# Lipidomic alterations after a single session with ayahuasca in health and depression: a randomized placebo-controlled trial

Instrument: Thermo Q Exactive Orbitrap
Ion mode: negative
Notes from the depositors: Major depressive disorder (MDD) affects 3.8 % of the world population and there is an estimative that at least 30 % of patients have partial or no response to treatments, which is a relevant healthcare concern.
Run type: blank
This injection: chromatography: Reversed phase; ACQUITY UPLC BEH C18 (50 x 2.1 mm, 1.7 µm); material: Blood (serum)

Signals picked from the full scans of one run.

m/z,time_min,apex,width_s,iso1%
209.0671,13.23,4.1e5,47,-
159.9756,13.23,4.0e5,15,-
225.0379,13.23,3.8e5,9,-
307.9976,13.23,3.7e5,12,-
547.9896,13.23,3.6e5,9,-
526.9879,13.23,2.8e5,4,-
228.2048,13.23,2.5e5,7,-
215.0562,13.23,1.9e5,17,-
551.0323,13.25,3.0e5,10,-
519.2399,13.25,2.2e5,11,-
431.2654,13.25,1.9e5,6,-
414.9232,13.26,3.9e5,19,-
364.9783,13.26,3.7e5,8,-
122.0611,13.26,2.6e5,16,-
709.0210,13.26,2.6e5,10,-
591.3179,13.26,2.2e5,6,-
396.9308,13.26,2.0e5,11,-
684.5975,13.26,1.9e5,5,-
243.0873,13.27,4.1e5,105,-
602.9736,13.27,4.1e5,13,-
483.0014,13.27,3.5e5,12,-
241.0708,13.27,3.5e5,27,-
358.9459,13.27,2.7e5,11,-
616.3257,13.27,2.6e5,9,-
937.8972,13.27,2.5e5,13,-
203.0092,13.27,2.5e5,20,-
127.9965,13.28,3.4e5,22,-
547.3111,13.28,3.3e5,18,-
376.9536,13.28,3.3e5,15,-
388.0295,13.28,2.8e5,18,-
150.0018,13.28,2.7e5,17,-
449.0978,13.28,2.5e5,7,-
150.0559,13.28,2.4e5,10,-
411.1788,13.28,1.9e5,3,-
376.1958,13.28,1.7e5,6,-
208.9347,13.29,3.8e5,23,-
613.0023,13.29,3.1e5,10,-
424.9521,13.29,2.8e5,13,-
229.0715,13.29,2.7e5,5,-
303.0398,13.29,2.6e5,16,-
678.9575,13.29,2.6e5,10,-
402.9974,13.29,2.5e5,9,-
455.0137,13.29,2.1e5,7,-
276.9427,13.29,2.1e5,4,-
169.0506,13.31,4.0e5,57,-
318.0367,13.31,3.6e5,21,-
210.9316,13.31,3.2e5,5,-
543.2834,13.31,2.6e5,14,-
213.0156,13.31,1.8e5,4,-
126.9051,13.31,1.6e5,8,-
519.0311,13.32,4.1e5,16,-
194.9885,13.32,3.8e5,16,-
141.0615,13.32,3.1e5,26,-
348.9657,13.32,2.8e5,9,-
623.9742,13.32,2.5e5,8,-
447.2233,13.32,2.2e5,4,-
343.1400,13.32,2.0e5,6,-
211.1339,13.32,2.0e5,12,-
274.9714,13.33,3.9e5,16,-
199.0612,13.33,3.4e5,11,-
656.9664,13.33,3.2e5,6,-
550.9204,13.33,2.6e5,8,-
369.9676,13.33,2.6e5,8,-
425.0531,13.33,2.2e5,11,-
140.9733,13.33,2.2e5,10,-
560.9884,13.34,2.7e5,8,-
386.9828,13.34,2.7e5,5,-
314.9278,13.34,2.2e5,8,-
510.9663,13.34,2.2e5,6,-
658.9485,13.34,2.0e5,4,-
261.1343,13.34,1.9e5,4,-
129.9757,13.35,3.9e5,15,-
389.0765,13.35,3.4e5,19,-
260.9460,13.35,3.3e5,13,-
819.5942,13.35,3.2e5,17,-
492.9612,13.35,3.1e5,18,-
255.9488,13.35,2.9e5,8,-
506.9548,13.35,2.2e5,10,-
144.1111,13.35,2.1e5,10,-
188.9718,13.36,3.6e5,7,-
189.9795,13.36,3.5e5,25,-
412.9501,13.36,3.3e5,15,-
232.9789,13.36,3.0e5,15,-
437.0274,13.36,2.8e5,12,-
662.9728,13.36,2.0e5,10,-
580.9694,13.38,3.6e5,16,-
205.9619,13.38,3.5e5,17,-
361.9894,13.38,3.4e5,19,-
401.9992,13.38,3.3e5,9,-
516.9347,13.38,2.8e5,12,-
434.9806,13.38,2.7e5,3,-
412.8959,13.38,2.6e5,8,-
199.0528,13.38,2.1e5,6,-
216.9815,13.38,2.1e5,4,-
242.2206,13.38,1.9e5,4,-
385.0017,13.39,3.6e5,21,-
785.0074,13.39,3.4e5,12,-
336.9519,13.39,2.4e5,7,-
351.0159,13.40,3.7e5,14,-
498.9663,13.40,2.9e5,11,-
